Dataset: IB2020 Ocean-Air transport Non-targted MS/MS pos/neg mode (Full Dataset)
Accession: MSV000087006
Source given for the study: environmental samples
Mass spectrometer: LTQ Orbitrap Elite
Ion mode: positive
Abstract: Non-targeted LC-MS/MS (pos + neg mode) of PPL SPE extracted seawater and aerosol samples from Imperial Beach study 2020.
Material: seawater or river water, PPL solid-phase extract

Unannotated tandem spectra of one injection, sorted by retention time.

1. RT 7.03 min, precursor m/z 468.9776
strong (>30%): 468.9765
medium (5-30%): 169.0128 174.0671 175.0748
weak (<5%): 186.0154 300.9713 324.0622 326.9505 342.0724

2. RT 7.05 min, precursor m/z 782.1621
strong (>30%): 508.3257 526.3362
medium (5-30%): 236.1488 490.3158 509.3294 527.3392 654.2479
weak (<5%): 144.1015 290.1590 348.2017

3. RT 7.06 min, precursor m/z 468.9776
strong (>30%): 468.9763
medium (5-30%): 169.0126 174.0670
weak (<5%): 175.0747 176.0784 186.0154 300.9711 324.0621 326.9503 342.0717 434.1314

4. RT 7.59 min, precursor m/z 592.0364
strong (>30%): 372.1477 374.1447 592.0342
medium (5-30%): 96.0801 258.1245 354.1366 373.1508 454.0711
weak (<5%): 110.0960 204.1376 240.1138 260.1208 336.1694 375.1482 411.9794 429.9901 452.0727 574.0235

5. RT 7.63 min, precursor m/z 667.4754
strong (>30%): 667.4737
weak (<5%): 209.0780 463.3749 464.3776 553.4067 649.4641 650.4659 651.4714

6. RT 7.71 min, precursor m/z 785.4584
strong (>30%): 725.4346 785.4560
medium (5-30%): 236.1493 511.3411 529.3490 689.4139 707.4216 767.4427
weak (<5%): 64.0694 82.0317 139.1677 154.1803 177.0946 184.0720 186.1130 237.1520 454.8062 671.3933

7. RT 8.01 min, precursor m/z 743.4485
strong (>30%): 743.4471
medium (5-30%): 707.4133 711.4254 725.4308
weak (<5%): 52.0045 135.9972 151.0741 212.1627 479.2910 490.4028 505.7250 514.8786 565.4166 565.5021 595.9709 689.3987 727.2111

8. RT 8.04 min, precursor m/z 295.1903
strong (>30%): 239.1269 295.1914
medium (5-30%): 57.0698 137.0587 175.1113 179.1053 193.1216 221.1163 235.1315 253.1210 267.1366 277.1790
weak (<5%): 151.1109 203.1050 235.1477 235.1686 249.1832 267.1736

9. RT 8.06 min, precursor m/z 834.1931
strong (>30%): 560.3560 578.3665
medium (5-30%): 184.0730 236.1486 542.3455
weak (<5%): 100.1114 104.1065 144.1017 160.0952 520.3167 706.2668

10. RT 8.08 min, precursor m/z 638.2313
strong (>30%): 104.1065 184.0728
medium (5-30%): 492.3153 510.3416
weak (<5%): 86.0960 236.1487 258.1093

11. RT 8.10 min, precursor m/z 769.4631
strong (>30%): 709.4399 769.4638
medium (5-30%): 184.0742 691.4255
weak (<5%): 93.8875 104.9128 147.9482 189.0913 280.2665 366.9740 430.4463 453.2171 477.2290 543.3293 660.5603 673.4183 709.1671 751.4500

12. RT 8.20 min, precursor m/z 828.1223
strong (>30%): 536.3194 538.3351
medium (5-30%): 132.1014 192.1224 346.1845 466.2780
weak (<5%): 104.1064 184.0723 248.1473 373.2084 386.2158 412.2299 572.2970 664.2300 700.2082

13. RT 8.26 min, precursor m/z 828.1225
strong (>30%): 536.3203 537.3235 538.3356
medium (5-30%): 346.1853 386.2163 466.2780 539.3392
weak (<5%): 347.1899 373.2076 412.2325 572.2965 573.3004 664.2330 700.2073

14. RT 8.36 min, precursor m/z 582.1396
strong (>30%): 510.1846 546.1616
medium (5-30%): 184.0727 330.1685 474.2047 528.1504 546.4080 582.1324
weak (<5%): 55.9370 84.0509 202.1647 230.0354 300.8382 332.2438 339.9726 456.1736 489.5636

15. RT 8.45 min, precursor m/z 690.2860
strong (>30%): 562.3720
medium (5-30%): 158.0813 184.0727 218.1029 236.1481 544.3609
weak (<5%): 100.1118 104.1071 145.1035 370.2211 690.2943

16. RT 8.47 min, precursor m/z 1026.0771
strong (>30%): 606.3618 608.3774
medium (5-30%): 132.1015 320.1696 440.2631 482.2730 607.3658 642.3370 734.2743
weak (<5%): 104.1065 190.1069 192.1225 248.1492 360.2018 400.2308 536.3215 609.3815 770.2442

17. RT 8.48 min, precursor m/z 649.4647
strong (>30%): 176.9918 195.0023 349.2340 367.2443 429.2002 521.2462 649.4635
medium (5-30%): 269.0381 309.2389 327.2524 447.2135 503.2354 577.3541
weak (<5%): 109.1005 127.1112 133.1006 217.1936 411.1862

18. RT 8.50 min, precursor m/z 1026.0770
strong (>30%): 606.3613 607.3647 608.3766
medium (5-30%): 132.1014 190.1067 320.1694 360.2004 400.2313 440.2628 536.3197 609.3806 642.3384 734.2759
weak (<5%): 248.1483 361.2071 374.2158 482.2722 770.2479

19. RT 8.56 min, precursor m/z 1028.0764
strong (>30%): 606.3614 608.3741
medium (5-30%): 190.1068 320.1691 360.2009 400.2320 404.2271 442.2412 536.3198 610.3856 644.3362 734.2693 736.2835 772.2402
weak (<5%): 132.1018 374.2161 440.2618 482.2714

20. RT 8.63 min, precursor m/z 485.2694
strong (>30%): 285.2418
medium (5-30%): 139.0151 213.0517
weak (<5%): 177.0313 201.0344 405.2385

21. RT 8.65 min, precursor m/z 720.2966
strong (>30%): 592.3818
medium (5-30%): 152.1427 224.2005 556.4313
weak (<5%): 104.1068 132.1017 184.0725 192.1227 250.2160 280.2262 400.2316 440.2628 574.4401 702.3462

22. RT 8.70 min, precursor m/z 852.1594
strong (>30%): 560.3559
medium (5-30%): 160.0961 184.0727 236.1485 370.2208 490.3145 542.3451 544.3604 562.3716
weak (<5%): 116.1065 144.1012 186.1113 290.1585 330.1930 560.4647 596.3314 688.2663 724.2484

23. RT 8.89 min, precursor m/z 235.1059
strong (>30%): 151.0387 235.1057
medium (5-30%): 111.0533
weak (<5%): 152.0419

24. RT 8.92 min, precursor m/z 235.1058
strong (>30%): 151.0384 235.1053
medium (5-30%): 111.0531
weak (<5%): 152.0417

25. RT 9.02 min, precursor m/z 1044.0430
strong (>30%): 588.3512 590.3669
medium (5-30%): 132.1015 190.1065 320.1684 440.2638 510.3046 518.3095 592.3815 624.3298 626.3446 716.2617 718.2791 752.2393 754.2479
weak (<5%): 464.2635 520.3265 589.3538

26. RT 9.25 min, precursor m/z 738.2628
strong (>30%): 574.3712 575.3745 576.3873
medium (5-30%): 132.1013 400.2318 440.2639 480.2929 577.3900
weak (<5%): 190.1069 192.1222 248.1469 320.1684 401.2356 441.2678 481.2972 610.3466 611.3541 738.2581

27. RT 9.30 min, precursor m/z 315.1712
strong (>30%): 154.1083 170.0854 315.1706
medium (5-30%): 171.0889
weak (<5%): 114.9610 115.9672 153.1021 155.1118 181.0864 186.1647

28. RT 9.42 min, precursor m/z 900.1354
strong (>30%): 572.3560 574.3717
medium (5-30%): 132.1015 190.1069 320.1692 400.2317 494.3094 576.3864 608.3313 610.3494 736.2431 738.2590
weak (<5%): 184.0722 192.1226 360.2008 426.2444 440.2634 573.3635

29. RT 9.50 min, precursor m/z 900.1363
strong (>30%): 572.3560 574.3716
medium (5-30%): 132.1012 184.0722 190.1064 320.1677 400.2297 494.3067 576.3864 608.3330 610.3528 736.2438 738.2438
weak (<5%): 440.2625 480.2910 504.2880 507.3137 573.3577

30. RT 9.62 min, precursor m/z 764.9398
strong (>30%): 381.2025 509.1142
medium (5-30%): 184.0725 190.0959 215.1036 243.1354 311.1612
weak (<5%): 133.0620 147.0775 189.0870 195.0026 217.1195 257.1138 283.1662 297.1803 337.2151 353.2091 383.2169

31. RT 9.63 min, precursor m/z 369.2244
strong (>30%): 369.2239
medium (5-30%): 324.3252
weak (<5%): 187.0366

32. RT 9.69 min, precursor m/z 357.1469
strong (>30%): 357.1462
weak (<5%): 95.0853 121.1003 135.1165 157.1007 201.0898 201.1275 215.1401 259.1684 283.1682 297.1480 297.1831 325.1417 325.1791 325.2161 339.1587 339.1946 339.2285

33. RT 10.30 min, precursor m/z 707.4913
strong (>30%): 184.0729 707.4922
medium (5-30%): 95.0846 195.0027 535.3561 566.5441
weak (<5%): 96.9786 101.9756 133.1005 163.0042 185.0773 283.1726 400.0372 452.7281 650.8859 705.8771

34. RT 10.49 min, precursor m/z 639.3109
strong (>30%): 526.1818 527.1838 583.2462
medium (5-30%): 337.0221 338.0256 339.0279 393.0835 394.0882 395.0896 470.1208 471.1224 582.2422
weak (<5%): 147.1157 148.1194 239.0460 256.2451 469.1123 525.1738

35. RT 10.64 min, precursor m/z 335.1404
strong (>30%): 265.0616
medium (5-30%): 335.1386
weak (<5%): 71.0862

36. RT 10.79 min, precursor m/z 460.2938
strong (>30%): 61.0182 65.9098 119.0850 133.0858 135.0802 146.0470 146.9303 149.0222 182.8408 189.1639 275.8804 331.9173 373.2393 425.3297
medium (5-30%): 127.8932 131.8738 251.9430

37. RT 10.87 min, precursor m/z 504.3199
strong (>30%): 504.3207
medium (5-30%): 62.0750 63.8865 98.0023 115.0387 122.0081 133.0840 151.1064 190.7743 276.0915 296.1714 353.9822 385.2692 446.0037 479.9517

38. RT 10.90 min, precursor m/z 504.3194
strong (>30%): 310.2809 448.0752 504.3175
medium (5-30%): 68.9978 77.8901 79.0970 89.9088 163.0577 163.8956 172.9998 181.0826 223.0024 247.0420 253.1255 309.2780 359.8914 370.1031 411.4389

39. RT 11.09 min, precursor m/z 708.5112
strong (>30%): 392.6989 446.3464 472.3669 495.2596 498.3737
medium (5-30%): 75.0681 90.8962 192.2321 236.1493 428.8724 437.1817 454.3483 489.8561 573.5040 587.4025 689.5613 701.9142

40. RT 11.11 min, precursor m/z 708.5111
strong (>30%): 89.0320 99.0525 117.8491 129.8335 144.1016 228.0436 236.1488 340.6776 348.7000 409.1887 413.0892 446.3442 450.0637 472.3543 498.3756 547.2781 587.4056 666.6469

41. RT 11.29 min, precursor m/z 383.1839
strong (>30%): 142.9381 383.1823
weak (<5%): 160.9488 303.2262 327.0774

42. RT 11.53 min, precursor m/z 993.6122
strong (>30%): 993.6077
medium (5-30%): 313.2361 481.2761 535.3223 681.3783 735.4153
weak (<5%): 71.9456 129.0540 201.1122 401.2182 482.2768 503.0401 536.3256 637.6778 682.3773 712.0417 865.6428 881.4673

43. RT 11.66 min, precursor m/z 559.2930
strong (>30%): 559.2922
weak (<5%): 439.3389

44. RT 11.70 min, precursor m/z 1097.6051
strong (>30%): 559.2924 560.2960 561.2983
weak (<5%): 188.8829 693.3726 735.3797 808.9453 999.4498

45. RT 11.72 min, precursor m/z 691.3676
strong (>30%): 691.3645
weak (<5%): 571.4161 572.4198

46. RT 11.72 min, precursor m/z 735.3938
strong (>30%): 735.3911
weak (<5%): 615.4424 616.4489

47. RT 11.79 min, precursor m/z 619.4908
strong (>30%): 619.4948
medium (5-30%): 339.1769
weak (<5%): 70.9608 70.9861 152.1468 184.9295 223.9481 268.3223 280.3001 299.3087 361.2692 379.1866 443.7094 445.3659 453.6629 508.3585 530.0243 614.4618

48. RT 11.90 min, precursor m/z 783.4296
strong (>30%): 555.2191 783.4271
medium (5-30%): 270.9848 273.1796 329.0259 556.2224

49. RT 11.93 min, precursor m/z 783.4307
strong (>30%): 555.2196 783.4277
medium (5-30%): 270.9856 273.1797 329.0266 556.2228
weak (<5%): 288.9965

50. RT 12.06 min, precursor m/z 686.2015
strong (>30%): 91.0569 167.0549 239.0943 357.0668 359.0274 360.0277 361.0251
medium (5-30%): 149.0443 221.0842 225.0422 227.0398 240.0952 241.0916 299.0607 301.0580 355.0686 356.0691 431.0855

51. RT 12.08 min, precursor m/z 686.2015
strong (>30%): 91.0569 167.0549 239.0943 357.0668 359.0275 360.0280 361.0255
medium (5-30%): 149.0445 225.0424 227.0405 240.0952 241.0910 285.0086 299.0609 301.0582 355.0691 356.0699 431.0861

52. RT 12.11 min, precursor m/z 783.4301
strong (>30%): 555.2196 783.4277
medium (5-30%): 270.9853 273.1796 329.0270 556.2228 557.2209
weak (<5%): 288.9954

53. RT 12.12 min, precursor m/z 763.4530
strong (>30%): 325.2343 326.2376 535.4321 536.4342 537.4378
medium (5-30%): 149.0202 195.0019 249.0017 285.2418 286.2455 307.2231 327.2414
weak (<5%): 121.0676 149.0622 230.9934 232.9892 499.3246 587.4554

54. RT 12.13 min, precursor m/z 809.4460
strong (>30%): 555.2194 581.2347 809.4420
medium (5-30%): 270.9849 273.1793 299.1967 329.0277
weak (<5%): 288.9944 556.2205

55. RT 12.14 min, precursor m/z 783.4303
strong (>30%): 555.2194 783.4273
medium (5-30%): 270.9854 273.1795 329.0270 556.2225 557.2209
weak (<5%): 288.9962

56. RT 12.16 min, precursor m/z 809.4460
strong (>30%): 555.2191 581.2344 809.4416
medium (5-30%): 270.9861 299.1942 329.0271
weak (<5%): 230.9937 273.1801 288.9981 556.2204 582.2330

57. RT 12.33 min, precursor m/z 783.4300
strong (>30%): 555.2192 783.4272
medium (5-30%): 270.9851 273.1794 329.0267 556.2222 557.2198
weak (<5%): 288.9955

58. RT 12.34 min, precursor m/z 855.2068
strong (>30%): 855.2051
medium (5-30%): 58.9575 71.8912 76.0983 98.9286 117.0894 132.0887 141.0059 227.0528 292.1458 297.1775 371.2184 421.9684 472.4296 629.4059 732.0283 760.9094 796.6809

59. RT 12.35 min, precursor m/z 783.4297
strong (>30%): 555.2195 783.4274
medium (5-30%): 270.9854 273.1796 556.2228
weak (<5%): 288.9957 329.0267 557.2203

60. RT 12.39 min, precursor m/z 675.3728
strong (>30%): 675.3708
medium (5-30%): 435.2815
weak (<5%): 122.1186 153.0146 153.0518 156.8905 212.0135 269.9382 319.8100 343.8309 347.7208 433.2879 436.2836 447.3057 487.7186 523.4698 526.6208 555.4213

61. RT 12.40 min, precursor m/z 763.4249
strong (>30%): 537.4379 763.4221
medium (5-30%): 325.2346 326.2376 327.2379 535.4317 536.4342
weak (<5%): 119.8827 195.0026 198.9734 210.1721 249.0051 285.2425 286.2460 307.2234 553.2469 643.4635 654.8634

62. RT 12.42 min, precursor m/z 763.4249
strong (>30%): 325.2341 535.4313 537.4374 763.4219
medium (5-30%): 285.2421 326.2373 327.2427 536.4333
weak (<5%): 95.0852 173.9249 195.0025 198.9744 230.9933 278.2588 307.2224 419.2692 553.2426 716.3197

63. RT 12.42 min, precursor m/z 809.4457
strong (>30%): 555.2191 581.2353 809.4434
medium (5-30%): 270.9846 273.1795 299.1958 329.0266
weak (<5%): 230.9931 288.9955 479.2938 525.3708 553.1949 556.2234 582.2330

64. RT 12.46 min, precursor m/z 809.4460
strong (>30%): 555.2196 581.2348 809.4426
medium (5-30%): 270.9848 273.1790 299.1940 329.0268
weak (<5%): 112.9073 281.7926 288.9960 556.2211 763.4083

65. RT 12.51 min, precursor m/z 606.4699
strong (>30%): 348.2497 606.4719
medium (5-30%): 334.2363
weak (<5%): 53.0028 67.0879 79.9290 88.0636 105.0824 176.0690 211.1140 218.0050 295.8493 371.7196 423.8054 428.7743 447.3047 541.0118 594.1983

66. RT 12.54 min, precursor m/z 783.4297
strong (>30%): 555.2188 783.4265
medium (5-30%): 270.9851 273.1790 556.2219
weak (<5%): 288.9961 329.0267

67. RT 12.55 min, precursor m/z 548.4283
strong (>30%): 548.4203
medium (5-30%): 53.9459 63.9337 75.9308 110.9839 150.8851 186.1198 193.9795 195.8160 214.2224 229.2629 263.9524 320.2187 339.3000 466.0930

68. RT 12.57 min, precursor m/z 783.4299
strong (>30%): 555.2185 783.4258
medium (5-30%): 270.9848 273.1789 329.0269 556.2219

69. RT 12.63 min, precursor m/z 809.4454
strong (>30%): 555.2188 581.2346 809.4414
medium (5-30%): 270.9850 273.1793 299.1950 329.0264 556.2222 582.2378
weak (<5%): 230.9917 275.1233 288.9948 479.2881

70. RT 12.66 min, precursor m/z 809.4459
strong (>30%): 555.2191 581.2347 809.4426
medium (5-30%): 270.9852 273.1801 299.1953 329.0275 556.2229 582.2368
weak (<5%): 288.9952 453.2800

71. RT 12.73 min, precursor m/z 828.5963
strong (>30%): 828.5919
medium (5-30%): 400.3188 494.3053
weak (<5%): 56.0681 181.9930 205.7591 218.1326 228.9879 282.8363 299.3257 310.1905 432.0110 483.8187 520.4215 537.4625 594.5583 603.1301

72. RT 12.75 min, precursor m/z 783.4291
strong (>30%): 555.2192 783.4264
medium (5-30%): 270.9851 273.1792 556.2220
weak (<5%): 288.9935 329.0270

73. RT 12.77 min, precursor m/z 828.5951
strong (>30%): 828.5933
medium (5-30%): 125.9800 146.8942 394.1057 400.3187 414.2054 623.5237 697.1370
weak (<5%): 50.9356 77.9560 113.8576 250.0483 254.1842

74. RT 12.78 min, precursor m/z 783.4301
strong (>30%): 555.2189 783.4269
medium (5-30%): 270.9849 273.1794 556.2216
weak (<5%): 288.9944 329.0273
